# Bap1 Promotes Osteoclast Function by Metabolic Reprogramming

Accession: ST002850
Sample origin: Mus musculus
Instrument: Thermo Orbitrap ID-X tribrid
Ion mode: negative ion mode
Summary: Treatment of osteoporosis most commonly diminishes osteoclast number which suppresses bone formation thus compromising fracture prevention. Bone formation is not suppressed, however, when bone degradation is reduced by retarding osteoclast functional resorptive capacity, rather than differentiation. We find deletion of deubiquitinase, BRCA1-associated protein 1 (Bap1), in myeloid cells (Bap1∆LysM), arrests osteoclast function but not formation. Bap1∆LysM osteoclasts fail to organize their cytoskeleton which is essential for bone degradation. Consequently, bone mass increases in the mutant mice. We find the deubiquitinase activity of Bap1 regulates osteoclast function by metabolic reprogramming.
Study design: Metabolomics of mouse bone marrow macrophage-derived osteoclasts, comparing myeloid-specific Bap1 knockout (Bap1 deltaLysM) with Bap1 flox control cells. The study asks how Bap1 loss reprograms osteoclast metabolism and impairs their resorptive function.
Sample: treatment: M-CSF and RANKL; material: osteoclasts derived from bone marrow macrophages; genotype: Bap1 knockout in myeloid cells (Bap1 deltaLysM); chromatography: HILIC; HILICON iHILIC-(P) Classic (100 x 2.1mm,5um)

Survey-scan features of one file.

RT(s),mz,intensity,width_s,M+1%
486,171.139,3.5e3,15,-
486,132.020,2.7e3,126,-
486,126.056,2.6e3,62,-
486,105.046,2.6e3,15,-
486,133.041,2.5e3,37,-
486,122.036,2.5e3,16,-
486,96.985,2.5e3,30,-
486,185.155,1.3e3,28,-
488,121.041,2.3e4,26,-
488,68.017,1.9e4,7,-
488,306.077,1.9e4,9,9
488,68.017,1.8e4,7,-
488,91.040,1.7e4,13,-
488,100.986,1.7e4,9,-
488,227.202,1.6e4,16,-
488,229.047,1.5e4,9,-
488,304.061,1.4e4,9,-
488,95.980,1.3e4,41,-
488,173.495,1.2e4,9,-
488,667.064,1.2e4,7,-
488,338.048,1.2e4,9,-
488,162.982,1.0e4,35,-
488,111.020,9.5e3,26,-
488,253.218,9.2e3,11,-
488,90.010,8.5e3,290,-
488,96.977,8.5e3,14,-
488,127.015,7.8e3,143,-
488,103.040,7.6e3,289,-
488,426.022,7.3e3,11,-
488,152.786,6.9e3,9,-
488,152.788,6.8e3,9,-
488,649.101,6.2e3,11,-
488,199.170,5.6e3,15,-
488,269.212,5.5e3,16,-
488,171.103,5.3e3,120,-
488,141.021,5.3e3,20,-
488,237.125,5.1e3,24,-
488,327.309,5.1e3,9,-
488,270.813,4.6e3,15,-
488,68.128,4.3e3,9,-
488,655.110,4.1e3,11,-
488,156.066,4.1e3,9,-
488,137.024,4.0e3,11,-
488,127.040,3.9e3,9,-
488,69.009,3.9e3,13,-
488,120.045,3.8e3,11,-
488,213.186,3.4e3,7,-
488,159.066,3.1e3,28,-
488,130.041,3.1e3,54,-
488,149.047,2.9e3,15,-
488,395.088,2.9e3,7,-
488,203.043,2.9e3,9,-
488,119.035,2.9e3,26,-
488,85.004,2.9e3,86,-
488,118.993,2.6e3,13,-
488,113.061,2.5e3,37,-
488,169.098,2.4e3,100,-
488,202.079,2.4e3,9,-
488,140.035,2.3e3,66,-
488,224.983,2.3e3,11,-
488,243.124,2.2e3,11,-
488,227.165,2.2e3,15,-
488,145.087,2.2e3,13,-
488,124.052,2.1e3,81,-
488,333.535,2.1e3,11,-
488,138.020,2.0e3,24,-
488,169.062,2.0e3,16,-
488,242.176,1.9e3,41,-
488,183.103,1.8e3,16,-
488,203.056,1.7e3,15,-
488,215.056,1.7e3,18,-
488,70.348,1.6e3,7,-
488,163.051,1.6e3,11,-
488,155.083,1.5e3,105,-
489,93.009,3.7e4,47,5
489,130.087,2.6e4,32,-
489,293.176,2.2e4,24,24
489,787.111,2.2e4,11,27
489,75.009,2.2e4,13,-
489,91.030,1.9e4,41,-
489,272.089,1.9e4,9,-
489,611.120,1.7e4,11,-
489,101.024,1.6e4,22,-
489,281.249,1.5e4,16,19
489,116.035,1.5e4,47,-
489,144.975,1.4e4,73,-
489,114.056,1.4e4,222,-
489,76.970,1.3e4,35,-
489,554.123,1.3e4,7,18
489,173.497,1.2e4,11,-
489,116.072,1.2e4,26,-
489,126.905,1.2e4,106,-
489,113.036,1.2e4,146,-
489,135.045,1.2e4,15,-
489,82.041,1.1e4,54,-
489,80.965,1.1e4,53,-
489,279.233,9.9e3,13,30
489,97.041,9.3e3,111,-
489,709.118,8.1e3,11,54
489,105.936,7.8e3,83,-
489,110.025,7.3e3,33,-
489,68.014,7.1e3,11,-
489,699.125,6.6e3,7,-
489,205.160,6.4e3,9,-
489,296.063,5.6e3,9,-
489,241.217,5.2e3,35,-
489,84.009,5.1e3,11,-
489,269.249,5.1e3,14,-
489,125.036,5.1e3,226,-
489,333.029,4.9e3,9,-
489,123.056,4.3e3,54,-
489,137.036,4.0e3,143,-
489,108.045,4.0e3,22,-
489,77.015,4.0e3,15,-
489,155.046,3.8e3,24,-
489,221.155,3.7e3,22,-
489,118.041,3.5e3,289,-
489,238.109,3.2e3,11,-
489,136.051,2.9e3,20,-
489,76.267,2.9e3,7,-
489,154.087,2.8e3,22,-
489,172.063,2.8e3,13,-
489,162.893,2.8e3,30,-
489,138.031,2.7e3,68,-
489,133.052,2.6e3,13,-
489,67.030,2.6e3,13,-
489,68.127,2.5e3,9,-
489,100.004,2.4e3,180,-
489,199.134,2.3e3,15,-
489,159.103,2.3e3,22,-
489,158.061,2.2e3,34,-
489,248.974,2.1e3,24,-
489,151.061,2.0e3,22,-
489,104.025,2.0e3,43,-
489,148.052,1.9e3,20,-
489,123.020,1.7e3,15,-
489,148.044,1.6e3,18,-
489,141.092,1.6e3,26,-
489,331.000,1.6e3,30,-
489,259.119,1.5e3,28,-
489,277.130,1.4e3,15,-
491,99.020,1.9e4,5,-
491,178.051,1.7e4,96,19
491,787.104,1.7e4,13,36
491,86.975,4.5e3,11,-
491,81.046,4.0e3,285,-
491,185.118,3.6e3,15,-
491,239.140,2.7e3,20,-
491,141.030,2.6e3,26,-
491,144.057,2.3e3,24,-
491,154.051,2.2e3,15,-
491,135.056,1.9e3,18,-
491,380.016,1.7e3,7,-
491,98.026,1.4e3,15,-
493,353.004,6.1e3,7,-
493,304.553,4.6e3,7,-
493,98.967,4.1e3,47,-
493,175.025,2.1e3,11,-
495,99.020,1.9e4,15,-
495,123.902,1.9e4,57,-
495,78.959,7.7e3,11,-
495,176.527,6.9e3,9,-
495,610.114,5.7e3,9,-
495,640.138,4.3e3,9,-
495,108.020,1.3e3,53,-
495,271.228,1.3e3,41,-
497,173.009,4.7e3,8,-
497,372.902,2.9e3,9,-
497,133.051,1.3e3,36,-
498,87.009,2.1e4,60,-
498,147.030,7.0e3,26,-
498,639.135,5.8e3,8,-
498,477.545,3.6e3,6,40
498,156.942,1.8e3,13,-
498,388.953,1.6e3,9,-
498,622.552,1.5e3,9,-
498,319.567,1.3e3,11,-
498,191.033,1.2e3,9,-
500,74.025,1.6e4,13,-
500,639.143,8.5e3,8,53
500,212.989,6.7e3,9,-
500,217.016,5.2e3,11,-
500,126.989,5.0e3,9,-
500,231.000,1.9e3,11,-
500,564.932,1.9e3,11,-
500,622.560,1.9e3,19,-
500,707.921,1.7e3,9,-
502,191.015,1.0e4,15,-
502,213.002,2.7e3,9,-
502,191.029,2.6e3,13,-
502,168.999,2.6e3,11,-
502,573.113,2.4e3,13,-
502,825.913,1.6e3,15,106
502,708.067,1.6e3,6,-
502,216.020,1.4e3,8,-
504,442.017,2.6e4,11,8
504,86.975,1.5e4,36,-
504,604.073,6.9e3,11,25
504,573.120,6.1e3,9,-
504,604.065,5.5e3,11,32
